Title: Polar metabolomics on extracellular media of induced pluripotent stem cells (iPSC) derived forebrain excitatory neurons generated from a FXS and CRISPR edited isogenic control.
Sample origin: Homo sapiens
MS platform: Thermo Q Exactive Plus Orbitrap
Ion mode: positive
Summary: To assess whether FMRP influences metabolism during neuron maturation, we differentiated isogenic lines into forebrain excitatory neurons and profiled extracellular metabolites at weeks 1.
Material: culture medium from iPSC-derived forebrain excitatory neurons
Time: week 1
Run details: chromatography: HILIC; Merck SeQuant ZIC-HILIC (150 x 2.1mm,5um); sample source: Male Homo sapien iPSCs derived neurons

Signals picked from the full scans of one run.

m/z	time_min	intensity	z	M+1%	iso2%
136.087	0.07	4.4e5	-	-	-
140.082	0.07	4.1e5	-	-	-
137.082	0.07	3.0e5	-	-	-
163.098	0.07	2.6e5	-	-	-
150.103	0.07	1.7e5	-	-	-
122.071	0.10	3.6e5	-	-	-
202.108	0.10	1.1e5	-	-	-
279.148	0.10	3.0e4	-	-	-
152.118	0.12	4.2e4	-	-	-
84.064	0.12	3.3e4	-	-	-
133.076	0.17	8.7e4	-	-	-
438.379	0.17	2.8e4	-	-	-
125.108	0.20	3.6e5	1	9	-
147.113	0.20	2.7e5	-	-	-
155.118	0.20	1.6e5	-	-	-
135.092	0.20	1.4e5	-	-	-
208.023	0.20	1.2e5	-	-	-
118.092	0.20	3.7e4	-	-	-
221.074	0.20	2.9e4	-	-	-
114.128	0.22	2.9e5	-	-	-
165.066	0.22	3.5e4	-	-	-
88.051	0.22	2.8e4	-	-	-
180.113	0.24	6.2e4	-	-	-
171.138	0.24	3.7e4	-	-	-
149.107	0.24	3.3e4	-	-	-
174.055	0.24	3.2e4	-	-	-
184.133	0.24	2.9e4	-	-	-
140.118	0.24	2.9e4	-	-	-
138.103	0.27	1.4e5	-	-	-
123.092	0.27	1.2e5	-	-	-
222.149	0.27	4.0e4	-	-	-
217.105	0.27	3.7e4	-	-	-
157.989	0.27	3.4e4	-	-	-
149.074	0.27	3.4e4	-	-	-
74.072	0.27	3.0e4	-	-	-
123.075	0.27	2.7e4	-	-	-
213.123	0.29	4.3e4	-	-	-
114.103	0.37	4.2e4	-	-	-
210.124	0.39	3.8e4	-	-	-
221.103	0.39	3.3e4	-	-	-
126.074	0.39	3.3e4	-	-	-
149.096	0.39	2.9e4	-	-	-
238.118	0.39	2.6e4	-	-	-
73.085	0.46	3.2e4	-	-	-
144.113	0.49	4.9e4	-	-	-
71.061	0.49	4.6e4	-	-	-
192.124	0.49	3.3e4	-	-	-
187.144	0.49	3.3e4	-	-	-
157.061	0.49	2.3e4	-	-	-
74.061	0.51	1.9e5	-	-	-
130.154	0.51	3.3e4	-	-	-
122.081	0.51	3.3e4	-	-	-
169.142	0.51	2.8e4	-	-	-
180.129	0.51	2.8e4	-	-	-
126.092	0.54	1.2e5	-	-	-
134.118	0.54	3.4e4	-	-	-
240.170	0.54	3.1e4	-	-	-
174.113	0.56	1.1e5	-	-	-
208.133	0.56	4.2e4	-	-	-
207.113	0.56	3.4e4	-	-	-
164.082	0.61	1.3e5	-	-	-
132.121	0.61	8.7e4	-	-	-
72.045	0.61	7.9e4	-	-	-
94.930	0.61	4.4e4	-	-	-
135.055	0.61	3.7e4	-	-	-
140.118	0.61	3.6e4	-	-	-
153.139	0.61	2.9e4	-	-	-
164.101	0.61	2.7e4	-	-	-
134.071	0.63	2.2e5	-	-	-
121.076	0.63	1.7e5	-	-	-
208.023	0.63	7.9e4	-	-	-
209.103	0.63	4.1e4	-	-	-
175.090	0.63	3.7e4	-	-	-
101.116	0.63	3.0e4	-	-	-
208.119	0.63	2.7e4	-	-	-
133.097	0.66	5.1e4	-	-	-
160.076	0.66	4.2e4	-	-	-
147.092	0.66	4.2e4	-	-	-
203.093	0.66	3.3e4	-	-	-
149.060	0.66	3.3e4	-	-	-
183.078	0.66	3.0e4	-	-	-
141.139	0.68	3.6e4	-	-	-
84.064	0.68	3.5e4	-	-	-
141.102	0.70	1.7e5	-	-	-
160.901	0.70	9.2e4	-	-	-
131.061	0.70	7.7e4	-	-	-
108.064	0.70	5.9e4	-	-	-
174.055	0.70	5.3e4	-	-	-
257.149	0.70	4.7e4	-	-	-
283.165	0.70	3.9e4	-	-	-
164.071	0.70	3.9e4	-	-	-
154.050	0.70	3.9e4	-	-	-
208.108	0.70	3.8e4	-	-	-
163.075	0.70	3.4e4	-	-	-
208.023	0.73	8.1e4	-	-	-
227.117	0.73	3.7e4	-	-	-
178.035	0.73	3.0e4	-	-	-
133.101	0.75	2.9e4	-	-	-
268.104	0.78	4.5e4	-	-	-
134.097	0.78	3.9e4	-	-	-
